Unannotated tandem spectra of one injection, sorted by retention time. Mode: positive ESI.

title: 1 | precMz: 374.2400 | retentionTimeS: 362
111.1507=71,
113.1226=50,
137.1503=43,
141.0719=36,
157.1936=38,
169.2040=118,
171.1833=60,
179.1139=37,
183.2258=51,
211.2562=64,
227.2514=60,
253.2512=82,
255.2898=65,
269.3331=103,
290.3340=114,
291.3495=506,
293.3606=94,
297.3559=61,
311.3241=999,
318.3675=68,
329.3803=428,
332.4031=41,
339.3898=269,
342.3959=94,
346.4285=40,
355.4341=59,
356.3945=526,
357.2881=591,
358.2415=63

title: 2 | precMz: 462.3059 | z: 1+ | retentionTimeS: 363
97.0936=57,
111.0758=94,
113.0993=118,
123.1039=123,
157.1392=231,
181.1576=89,
195.1589=55,
197.1507=78,
215.1640=92,
255.1858=132,
292.3129=82,
330.3978=71,
350.7677=67,
353.3148=69,
362.3934=67,
364.3495=80,
366.4535=79,
369.3087=576,
371.3827=65,
376.3863=700,
382.3952=77,
384.3925=53,
386.3072=152,
387.3148=383,
388.4483=57,
389.4062=118,
399.3889=169,
400.3139=242,
403.4843=142,
405.3834=596,
418.3618=395,
427.3601=160,
431.4316=214,
444.4162=247,
445.4469=999,
446.2593=737

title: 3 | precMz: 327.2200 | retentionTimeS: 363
113.1171=54,
121.1197=35,
125.1519=36,
137.1790=56,
139.1300=42,
153.1695=35,
163.1538=28,
171.1584=123,
177.1152=132,
177.9009=31,
181.1522=43,
183.1987=49,
197.0096=72,
199.1254=35,
209.2050=25,
211.2519=92,
215.2552=45,
225.1005=38,
235.1801=76,
235.8925=30,
237.2848=28,
251.1561=104,
255.3076=32,
259.2697=82,
265.3294=27,
267.2662=270,
269.2739=77,
281.2768=131,
282.3548=73,
291.3377=118,
295.3263=999,
309.3195=766,
310.3172=61

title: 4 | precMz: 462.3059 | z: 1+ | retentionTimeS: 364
112.9879=66,
121.1445=60,
123.1115=104,
137.1022=78,
139.0768=76,
153.1571=51,
156.8359=65,
167.1207=49,
169.1489=69,
171.1678=207,
195.1004=70,
197.0903=74,
211.1967=55,
213.2315=52,
255.3182=121,
269.2928=57,
292.3592=47,
329.2571=75,
341.3251=49,
345.4020=63,
359.3884=49,
365.3850=163,
374.4606=64,
381.3390=193,
383.4236=59,
385.3982=69,
386.3665=153,
387.4372=51,
388.3296=97,
399.3238=643,
417.2577=347,
427.3807=160,
430.3573=83,
443.5232=105,
444.4426=526,
445.3250=999

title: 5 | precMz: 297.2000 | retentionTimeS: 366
123.1556=53,
139.1123=34,
151.1594=22,
167.1907=44,
169.1490=41,
179.1962=57,
196.1882=318,
197.1134=43,
209.1477=60,
213.2462=20,
219.2455=189,
223.2765=129,
225.2506=27,
227.2055=27,
237.2899=183,
239.2871=117,
251.2745=44,
265.2451=596,
266.2245=23,
267.2518=23,
268.8311=23,
279.2810=999,
280.2349=55

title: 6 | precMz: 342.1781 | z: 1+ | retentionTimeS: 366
92.1012=44,
99.1307=20,
113.1263=39,
213.0350=198,
214.1764=26,
225.2630=36,
250.2097=21,
257.2702=25,
258.2674=37,
284.3001=32,
295.3203=21,
297.3510=213,
307.3500=104,
325.3114=999

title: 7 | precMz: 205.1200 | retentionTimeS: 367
95.1034=35,
105.1139=20,
135.1395=154,
137.1662=22,
145.1725=81,
149.1050=246,
159.1788=96,
161.2089=178,
163.1930=385,
164.2096=21,
187.2015=999,
187.9395=52

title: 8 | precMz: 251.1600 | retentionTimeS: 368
111.1253=36,
113.1066=43,
121.0880=38,
123.1024=396,
128.9979=74,
137.1468=30,
139.1581=22,
140.1415=73,
147.1699=29,
149.1177=52,
150.0836=21,
151.1060=58,
154.1984=31,
155.0619=28,
159.1834=33,
163.2081=23,
165.1474=20,
167.2032=25,
173.1423=42,
175.1268=60,
177.1575=40,
179.1931=51,
187.2243=94,
191.1980=175,
193.1611=118,
195.1893=74,
205.2122=110,
206.1212=21,
209.1976=117,
215.2072=162,
219.1670=26,
223.1954=60,
232.2686=39,
233.2349=999,
234.2214=26

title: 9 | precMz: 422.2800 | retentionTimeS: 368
102.1181=33,
335.3719=54,
343.3691=23,
359.4237=26,
362.3561=22,
364.3634=160,
376.3617=245,
377.3786=999,
378.1523=51,
387.4610=39,
390.4489=25,
404.3266=144,
405.3093=30

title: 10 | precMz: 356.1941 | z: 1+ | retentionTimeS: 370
138.1388=205,
139.1003=64,
155.1565=81,
156.1938=75,
171.1826=41,
222.2712=51,
223.2389=65,
225.1494=55,
226.1557=38,
242.2740=51,
243.2723=37,
251.3130=50,
254.2421=110,
256.3033=41,
258.3055=174,
270.2288=59,
272.2282=74,
281.3178=63,
282.3464=105,
285.3130=41,
293.3409=291,
294.2509=36,
295.3411=63,
296.2647=74,
297.3264=166,
298.3454=115,
299.3140=143,
300.2721=255,
311.3188=367,
313.3580=37,
321.2675=146,
323.2787=72,
337.2903=219,
338.3518=916,
339.3110=999,
340.2328=64

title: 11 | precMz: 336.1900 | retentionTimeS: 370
252.1917=512,
252.8164=34,
308.2950=180,
317.3413=20,
318.2858=999,
319.3163=29

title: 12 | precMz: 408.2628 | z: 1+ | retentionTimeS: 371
292.3236=453,
293.3388=212,
332.3883=97,
333.3952=61,
334.3469=46,
335.3428=27,
336.3578=160,
346.3666=24,
349.4165=34,
351.3979=21,
353.3862=20,
360.3648=53,
363.3555=28,
364.3948=99,
377.4165=23,
390.4559=60,
391.4273=149,
392.3952=999,
393.0897=74

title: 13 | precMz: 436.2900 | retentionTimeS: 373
99.1387=50,
102.1383=75,
113.1138=25,
123.1370=79,
125.0916=41,
149.1544=49,
167.1487=26,
181.2299=39,
251.0359=24,
292.3450=137,
336.3974=31,
337.4069=43,
339.4181=28,
351.3736=31,
357.3861=31,
359.4044=33,
360.4290=34,
363.4420=36,
372.2756=60,
373.3949=460,
376.4651=44,
378.4336=136,
379.4210=25,
385.4747=24,
390.4624=88,
391.4124=999,
392.4648=52,
395.6644=96,
400.3288=80,
401.3839=48,
404.4878=67,
406.2602=30,
417.4526=56,
418.4398=887,
419.3551=198,
420.0967=35

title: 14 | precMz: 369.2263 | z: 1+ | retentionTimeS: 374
123.0402=141,
137.1577=71,
177.1770=78,
179.1708=57,
183.0357=66,
193.2322=37,
223.2795=52,
233.2592=46,
293.3289=93,
295.3484=254,
296.2769=89,
297.3359=40,
309.3870=280,
311.2697=237,
323.3697=138,
327.1807=51,
337.3719=370,
338.3237=44,
351.3659=999,
352.2606=256,
354.4369=84

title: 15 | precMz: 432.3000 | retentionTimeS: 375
109.1165=53,
111.1465=55,
113.1212=69,
121.1091=69,
123.1406=136,
139.1442=74,
141.1562=75,
157.1379=47,
167.1303=63,
169.1695=67,
179.1297=79,
183.2328=55,
211.1270=90,
255.2118=72,
292.3104=117,
302.3506=57,
320.9398=67,
329.2736=73,
330.4044=57,
333.3578=49,
335.3453=67,
342.2982=48,
344.2554=54,
351.3382=225,
355.3346=69,
358.3398=55,
359.3236=111,
369.3087=543,
372.3936=128,
374.3608=71,
387.3183=411,
397.3447=289,
400.3275=121,
413.5064=49,
414.4068=807,
415.3335=999

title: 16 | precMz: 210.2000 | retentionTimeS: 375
113.0921=21,
138.1689=999,
153.1808=176,
154.0527=28,
192.2148=231,
193.1212=27

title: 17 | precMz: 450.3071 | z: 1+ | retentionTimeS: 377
99.1057=37,
109.0557=53,
111.1185=49,
123.1388=170,
137.1175=51,
141.1447=44,
156.9867=62,
181.2147=43,
183.0854=42,
196.9700=38,
269.1663=41,
292.3193=99,
313.3185=47,
335.3427=56,
336.2454=48,
338.3996=101,
344.2864=36,
353.3542=66,
369.2997=134,
372.3346=41,
373.4123=39,
374.3149=68,
376.4094=46,
386.4199=148,
387.3139=488,
391.4312=231,
392.3821=999,
394.3217=37,
399.2525=66,
404.7372=101,
405.4449=217,
415.4554=57,
418.3986=67,
431.4260=40,
432.3622=471,
433.3362=195

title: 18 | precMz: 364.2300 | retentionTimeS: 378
140.1434=231,
224.1868=125,
250.2027=44,
251.1974=47,
263.1760=22,
280.1660=23,
292.2018=56,
346.2488=999

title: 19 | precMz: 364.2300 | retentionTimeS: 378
140.1728=43,
224.2806=101,
225.2259=24,
250.2856=22,
251.2635=29,
292.2923=106,
346.3963=999,
347.4154=40

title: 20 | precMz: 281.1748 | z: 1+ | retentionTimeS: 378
95.0857=66,
107.0858=67,
109.0648=68,
109.1014=210,
111.0806=94,
121.1013=108,
123.0807=137,
123.1170=125,
125.0963=96,
127.1117=91,
133.1014=84,
135.0805=74,
137.0962=291,
147.1170=69,
151.0732=67,
151.1117=70,
153.0912=76,
155.1068=76,
177.1275=107,
189.1640=168,
205.1227=109,
205.1586=65,
209.0808=111,
211.0941=166,
217.1588=111,
221.1532=113,
223.1321=81,
223.1700=83,
227.1431=85,
235.1333=72,
235.1695=374,
245.1539=879,
249.1461=82,
263.1644=619,
263.2002=155,
281.1724=999

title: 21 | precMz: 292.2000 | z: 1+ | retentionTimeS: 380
113.1075=31,
149.1027=45,
163.1415=68,
164.1932=109,
173.2003=55,
178.1775=28,
179.2158=48,
190.1727=24,
196.1686=27,
202.2566=72,
207.2133=63,
208.1434=23,
209.2073=533,
210.1573=24,
215.2712=23,
219.1860=70,
229.0045=45,
231.1674=42,
233.2929=31,
235.2186=38,
246.3014=64,
248.2821=23,
250.3054=40,
256.3145=154,
257.2942=48,
259.2649=20,
272.2797=31,
274.2644=999

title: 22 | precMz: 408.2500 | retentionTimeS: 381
143.0999=24,
292.3533=999,
292.9811=139,
332.3956=282,
333.1581=32,
360.4249=116,
361.4085=67,
362.3920=42,
363.3864=30,
390.4362=57,
391.3977=30

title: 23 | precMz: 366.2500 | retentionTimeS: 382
115.0804=41,
125.1353=73,
131.1694=21,
143.1098=33,
164.1939=25,
250.2288=22,
265.2832=38,
282.2395=24,
292.3555=34,
293.3217=36,
294.3556=39,
303.0893=85,
306.2874=41,
307.3775=44,
308.3259=81,
321.3164=185,
324.3189=22,
330.3567=33,
334.3959=90,
348.3228=999,
349.3151=795,
350.2928=36,
351.2993=26

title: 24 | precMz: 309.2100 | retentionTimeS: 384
109.1098=73,
123.1205=93,
139.0989=33,
140.0991=52,
141.0751=21,
153.1620=20,
171.1994=21,
179.1892=25,
181.0730=48,
183.2308=78,
189.1870=20,
193.1827=46,
195.2243=40,
201.2201=29,
207.2220=38,
208.1885=32,
209.1907=49,
221.1445=74,
225.2644=63,
231.2822=29,
233.2565=31,
235.2636=81,
237.2016=25,
245.2830=28,
247.2741=23,
249.3094=108,
251.2431=162,
253.2978=26,
263.2625=72,
267.2589=57,
273.2614=183,
291.3161=999

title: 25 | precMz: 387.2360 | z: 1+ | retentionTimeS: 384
105.0949=421,
122.9833=88,
139.1471=99,
181.1162=153,
183.1658=70,
195.1665=101,
197.2455=160,
239.2856=147,
255.2845=244,
263.2408=83,
271.2788=445,
281.2405=241,
285.3483=80,
297.2919=62,
299.2925=216,
303.3359=89,
313.3179=97,
314.2454=63,
323.3578=98,
324.3978=301,
327.2760=313,
328.2854=79,
329.3647=183,
331.3717=109,
340.3721=78,
341.3704=146,
342.3711=361,
345.3833=76,
351.3390=84,
352.3276=133,
353.3177=67,
355.3819=248,
357.3259=69,
368.4398=143,
369.3530=999,
370.2971=650

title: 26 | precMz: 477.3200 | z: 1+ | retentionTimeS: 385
138.9972=33,
140.1668=58,
197.2515=30,
213.2628=27,
269.2548=35,
271.2241=24,
304.2470=32,
309.3692=31,
327.1704=31,
337.3809=31,
338.3548=72,
364.3980=71,
365.3895=294,
372.3159=41,
375.1451=26,
376.3769=33,
377.3325=33,
378.4536=148,
383.4652=37,
392.7242=34,
401.3880=45,
403.4407=37,
413.2955=437,
414.4854=66,
417.1952=56,
419.2374=306,
419.9801=29,
431.4328=24,
432.4257=67,
436.8210=118,
442.4744=31,
445.3781=679,
447.3743=999,
458.4382=63,
459.4285=273,
460.4116=115

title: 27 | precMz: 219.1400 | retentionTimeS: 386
149.0962=55,
159.2086=62,
161.2016=99,
163.1681=38,
173.2231=71,
201.2164=999,
201.9241=123

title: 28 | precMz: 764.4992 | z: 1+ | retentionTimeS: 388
199.1568=196,
225.2211=35,
243.2567=31,
331.2886=115,
357.3966=21,
375.3721=50,
419.2473=24,
463.4453=23,
507.4940=36,
533.5029=23,
577.5000=58,
595.4697=74,
665.5903=99,
683.5693=999

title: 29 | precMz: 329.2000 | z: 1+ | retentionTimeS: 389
113.1033=37,
137.1500=38,
157.1945=42,
172.2054=66,
179.2263=62,
181.1417=45,
189.2291=33,
191.1221=40,
195.2457=35,
199.1416=34,
201.2420=46,
209.1612=37,
211.2307=34,
215.2543=34,
237.2950=47,
239.1169=34,
241.2981=78,
251.1961=94,
253.1769=147,
255.1818=198,
266.2830=66,
269.3216=307,
271.2371=244,
273.3022=90,
283.2914=167,
284.2797=406,
285.3037=50,
287.2725=55,
293.3578=61,
294.3156=31,
295.3486=39,
297.2307=234,
299.2643=39,
301.3566=88,
311.3268=999,
312.3110=179

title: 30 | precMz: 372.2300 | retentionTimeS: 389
256.2306=32,
269.1595=40,
270.2088=35,
288.2174=999,
289.1685=89,
298.2933=29,
309.2549=172,
312.3289=32,
326.3264=32,
327.2731=241,
330.3080=34,
337.3608=40,
354.2456=819,
355.2933=457

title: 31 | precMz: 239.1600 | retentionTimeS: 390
113.0997=331,
119.0828=58,
148.9948=74,
153.1678=144,
163.2048=755,
165.1951=362,
167.2054=179,
169.2161=81,
180.1522=80,
181.2007=999,
182.2213=365,
203.2441=972,
204.0517=66,
207.1793=163

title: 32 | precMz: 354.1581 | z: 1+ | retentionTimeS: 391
121.1601=57,
137.1120=81,
154.1761=21,
162.2013=34,
175.1676=44,
179.2135=51,
222.2704=125,
258.2806=64,
278.3038=47,
279.3391=21,
280.2718=78,
281.2650=27,
294.3282=41,
295.3230=50,
309.3663=111,
318.3804=113,
336.3935=999,
337.2658=170

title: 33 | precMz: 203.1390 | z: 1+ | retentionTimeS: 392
74.0847=999,
112.0678=164,
113.1437=143,
140.1218=142,
155.1693=841,
161.1656=62,
170.1845=120,
175.1494=59,
185.1757=112

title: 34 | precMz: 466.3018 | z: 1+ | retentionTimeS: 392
97.1345=60,
113.1293=64,
121.0941=51,
123.0616=118,
137.1662=72,
155.1900=48,
179.1854=43,
197.2260=62,
325.3663=64,
329.3654=46,
350.4260=50,
351.4353=54,
353.4104=269,
354.3916=81,
364.4081=55,
369.3704=113,
378.3838=176,
379.3981=147,
385.4094=77,
390.3296=45,
391.3908=44,
392.4175=255,
393.3918=100,
403.4062=256,
407.4267=121,
408.4689=623,
409.3199=171,
410.3100=176,
415.4128=43,
419.4158=462,
420.4805=205,
421.4180=359,
430.4266=47,
434.4729=75,
448.3923=999,
449.2832=549

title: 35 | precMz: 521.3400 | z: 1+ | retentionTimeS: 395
157.1444=76,
177.2285=32,
181.1389=314,
211.2300=31,
215.1596=680,
216.0725=65,
255.2986=48,
269.2501=39,
285.3195=41,
309.3564=40,
329.3817=31,
339.3300=176,
401.3501=50,
408.6523=153,
409.4847=232,
411.4049=107,
419.4786=33,
427.3279=244,
445.3586=999,
457.4882=47,
458.4300=106,
461.4596=272,
463.4849=771,
476.4894=127,
477.4640=30,
485.8106=62,
487.5368=31,
488.6846=45,
489.5297=306,
502.7762=48,
503.5731=637,
504.6132=54

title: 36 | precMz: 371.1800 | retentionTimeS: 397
195.0362=23,
255.1203=57,
255.1572=32,
283.1877=22,
287.0984=36,
326.1630=999,
354.1585=209

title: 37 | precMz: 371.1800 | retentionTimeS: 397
255.2501=58,
283.3380=32,
311.3675=39,
326.2864=999,
326.8986=92,
352.3857=25,
353.3281=148,
354.2913=984,
355.1202=61

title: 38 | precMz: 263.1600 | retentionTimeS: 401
109.1013=26,
113.0599=36,
113.0963=25,
119.0494=21,
121.0285=30,
121.1013=22,
123.0806=75,
125.0962=29,
135.0806=62,
137.0961=58,
141.0549=36,
147.1170=25,
149.0599=558,
161.0961=34,
173.0964=66,
175.1120=93,
179.1070=22,
187.1119=29,
187.1483=25,
189.0912=145,
189.1276=76,
199.1116=21,
201.1276=325,
203.1069=69,
203.1434=39,
205.1222=30,
205.1587=49,
207.1020=31,
217.1224=111,
217.1590=110,
227.1433=84,
235.1330=48,
245.1174=96,
245.1540=203,
245.1900=35,
263.1637=999

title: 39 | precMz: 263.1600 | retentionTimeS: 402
132.1354=68,
135.1109=28,
137.0537=20,
149.1878=317,
151.1421=25,
177.1855=29,
189.2237=113,
201.2427=299,
203.2520=115,
204.0655=22,
207.2196=55,
217.2578=181,
219.2352=45,
221.2395=59,
245.2362=999,
245.9022=162

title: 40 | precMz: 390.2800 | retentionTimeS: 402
95.1205=24,
99.1071=52,
113.1524=51,
123.1023=97,
139.1616=43,
141.0813=37,
151.1816=82,
155.1440=20,
196.1449=36,
306.3061=93,
307.2247=23,
308.2558=22,
311.3629=37,
326.7420=23,
327.3922=182,
334.3859=46,
345.3527=143,
358.3765=44,
360.4250=48,
372.4336=999,
373.3775=208

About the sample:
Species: Homo sapiens
MS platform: LTQ Orbitrap Velos
Sample: time: 24 h; material: primary human airway epithelial cells; treatment: mock infection; method: lipidomics LC-MS/MS positive mode, HSS T3 column, LTQ Orbitrap Velos
Project: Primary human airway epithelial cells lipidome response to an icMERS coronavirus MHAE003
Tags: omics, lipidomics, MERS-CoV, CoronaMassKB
